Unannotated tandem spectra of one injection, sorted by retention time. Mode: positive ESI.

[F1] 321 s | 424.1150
424.1143	4
410.0945	13
409.0913	100
395.0715	3
394.0669	23
379.0815	4
379.0417	3
364.0937	3
350.0778	8
349.0697	4

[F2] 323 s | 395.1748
311.1167	51
182.1539	14
98.0967	100

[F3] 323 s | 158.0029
158.0029	2
148.0183	3
146.9613	2
135.9700	3
135.9453	4
133.9746	8
130.0080	2
128.9508	7
125.0026	100
117.9597	16
115.9642	44
106.9922	88
102.0917	4
97.0079	33
92.9485	5
78.9975	17
76.9335	5
74.9381	15
55.9351	6

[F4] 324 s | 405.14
231.9414	5
213.9310	12
211.0991	6
173.0471	4
171.0321	2
169.0524	2
161.0103	7
159.0317	2
157.0156	3
155.9954	7
155.0360	9
145.0156	16
143.0000	8
140.0002	5
139.9878	3
133.9745	21
131.0001	4
128.0006	8
115.9642	100
113.9639	5

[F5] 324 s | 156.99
133.9746	19
125.0026	34
116.9727	2
115.9642	100
106.9922	28
97.0079	10
92.9485	10
78.9975	6
74.9381	32

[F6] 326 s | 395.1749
312.1191	4
311.1168	54
182.1536	18
98.0967	100
57.0705	3

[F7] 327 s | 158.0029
158.0027	2
148.0183	2
135.9699	3
135.9453	4
133.9746	8
130.0079	2
128.9507	7
125.0026	100
117.9596	18
115.9642	47
106.9922	86
102.0916	5
97.0079	32
92.9484	6
78.9975	17
76.9335	5
74.9380	17
55.9351	5

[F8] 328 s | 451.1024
451.1013	13
325.0693	8
295.0599	23
284.0645	8
283.0598	100
271.0600	9
270.0523	15
256.0701	5
255.0648	33
227.0706	2
139.0391	6

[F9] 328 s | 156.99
133.9746	18
125.0026	32
116.9728	2
115.9642	100
106.9922	27
97.0079	10
92.9485	11
78.9975	5
74.9381	32

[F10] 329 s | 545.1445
545.1413	3
505.3930	3
502.1252	4
488.1051	3
487.1033	48
472.0753	5
471.1073	33
470.0979	21
460.1108	10
459.1068	100
456.0834	19
455.0740	3
453.0978	3
445.0904	29
444.0826	11
442.0990	3
441.0956	12
438.0732	3
429.0971	19
428.0858	10
427.0817	23
426.0701	4
415.0772	7
414.0749	9
203.2270	3
175.1040	2
144.9961	2
65.0147	16

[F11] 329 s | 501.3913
501.3915	100
423.2386	3
87.8047	3
64.6106	24
60.4468	2
60.2896	2
51.7834	3

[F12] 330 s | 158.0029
148.0184	2
135.9701	4
135.9453	3
133.9746	9
130.0079	3
128.9507	7
125.0026	100
117.9597	18
116.9608	2
115.9642	48
106.9922	90
102.0917	5
97.0079	30
94.9439	2
92.9485	6
78.9975	16
76.9335	7
74.9381	18
55.9351	6

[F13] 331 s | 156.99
133.9745	19
125.0025	29
116.9728	2
115.9642	100
106.9922	26
97.0079	10
92.9484	10
78.9975	5
74.9380	31

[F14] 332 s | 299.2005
299.1996	12
281.1898	26
241.1585	5
239.1422	12
225.1271	25
215.1429	10
214.1308	7
213.1272	100
212.1165	8
211.1117	62
201.1273	26
199.1112	34
197.0957	16
187.1116	45
185.0962	15
173.0959	50
171.0799	8
159.0803	8
147.0804	14
109.1014	10
99.0806	13
95.0858	14
85.0650	4
83.0860	13
81.0701	9
69.0703	11
60.0449	8
55.0550	13

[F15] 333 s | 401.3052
196.9791	24
191.1789	28
189.1633	40
175.1478	21
171.1010	21
163.1477	36
161.1319	24
159.1167	20
153.0908	33
149.1325	28
147.1170	24
135.1169	47
135.0806	22
133.1010	43
125.0958	29
125.0598	20
123.1170	38
121.1012	69
119.0857	37
111.0444	45
109.1014	82
107.0858	67
101.0237	39
99.0442	34
95.0859	100
93.0702	47
83.0858	22
81.0703	47

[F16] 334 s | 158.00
148.0183	3
135.9699	4
135.9454	3
133.9746	10
130.0078	3
128.9507	6
125.0026	100
117.9596	21
115.9642	54
106.9922	84
102.0917	5
97.0079	30
94.9440	2
92.9484	7
78.9975	17
76.9335	7
74.9380	21
55.9351	5

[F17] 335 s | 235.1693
235.1690	100
219.1380	2
180.1097	2
179.1065	44
123.0440	1
57.0706	34

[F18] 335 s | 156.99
133.9746	17
125.0025	26
115.9642	100
106.9922	23
97.0079	9
92.9484	9
78.9975	4
74.9380	31

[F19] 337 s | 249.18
226.9269	5
203.8813	2
194.1260	6
193.1222	100
137.0595	13
95.0859	2
64.9084	3
64.9046	5
57.0705	33

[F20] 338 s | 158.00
148.0184	2
146.9610	2
135.9701	4
135.9454	3
133.9746	9
130.0077	2
128.9508	6
125.0026	100
117.9597	20
116.9605	2
115.9643	49
106.9922	86
102.0917	6
97.0080	33
94.9441	2
92.9485	7
78.9975	18
76.9335	7
74.9381	20
55.9351	5

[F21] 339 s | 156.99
133.9746	18
125.0026	25
115.9643	100
106.9922	22
97.0079	9
92.9485	10
78.9975	4
74.9381	30

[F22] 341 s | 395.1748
312.1187	4
311.1169	50
182.1540	17
99.1001	3
98.0967	100
96.0810	3
57.0704	3

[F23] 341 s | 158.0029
158.0028	2
135.9700	5
135.9455	3
133.9746	11
130.0079	2
128.9508	7
125.0026	100
117.9597	24
116.9606	3
115.9643	60
106.9922	87
102.0916	6
97.0079	31
94.9438	2
92.9484	7
78.9976	17
76.9335	7
74.9381	21
55.9351	5

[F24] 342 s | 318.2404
318.2404	100
295.1489	4
217.1204	8
176.0799	4
175.0742	6
60.0451	9

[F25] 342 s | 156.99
133.9746	18
125.0026	22
116.9727	2
115.9642	100
106.9922	19
97.0079	7
92.9485	10
78.9975	4
74.9380	31

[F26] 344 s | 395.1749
395.1725	4
312.1198	4
311.1167	57
182.1541	15
98.0967	100

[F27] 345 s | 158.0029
158.0025	2
146.9612	2
135.9700	4
135.9452	3
133.9746	12
130.0078	3
128.9509	6
125.0026	100
117.9597	26
116.9606	3
115.9643	64
106.9922	87
102.0916	7
97.0079	33
94.9439	3
92.9485	8
78.9975	18
76.9335	8
74.9381	25
55.9351	6

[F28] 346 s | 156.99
133.9746	18
125.0026	22
116.9725	3
115.9642	100
106.9922	18
97.0080	7
92.9485	10
78.9975	4
74.9381	31

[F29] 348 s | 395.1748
395.1719	3
311.1167	55
294.0895	2
182.1537	15
98.0967	100
63.9611	10
57.0705	3

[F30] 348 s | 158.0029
148.0182	3
146.9613	2
135.9700	5
135.9453	3
133.9745	12
130.0079	2
128.9508	6
125.0025	100
117.9596	28
116.9607	4
115.9642	72
106.9922	87
102.0916	7
97.0079	31
94.9437	3
92.9485	8
78.9975	17
76.9334	9
74.9380	26
55.9351	5

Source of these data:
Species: Euphorbiaceae
Instrument: Q-Exactive Plus
Preparation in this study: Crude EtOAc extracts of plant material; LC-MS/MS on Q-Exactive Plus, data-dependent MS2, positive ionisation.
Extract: ethyl acetate
Method: Q-Exactive Plus, ddMS2, positive mode
Material: plant crude extract
Setting: New Caledonia
Study: New Caledonian Euphorbiaceae part2
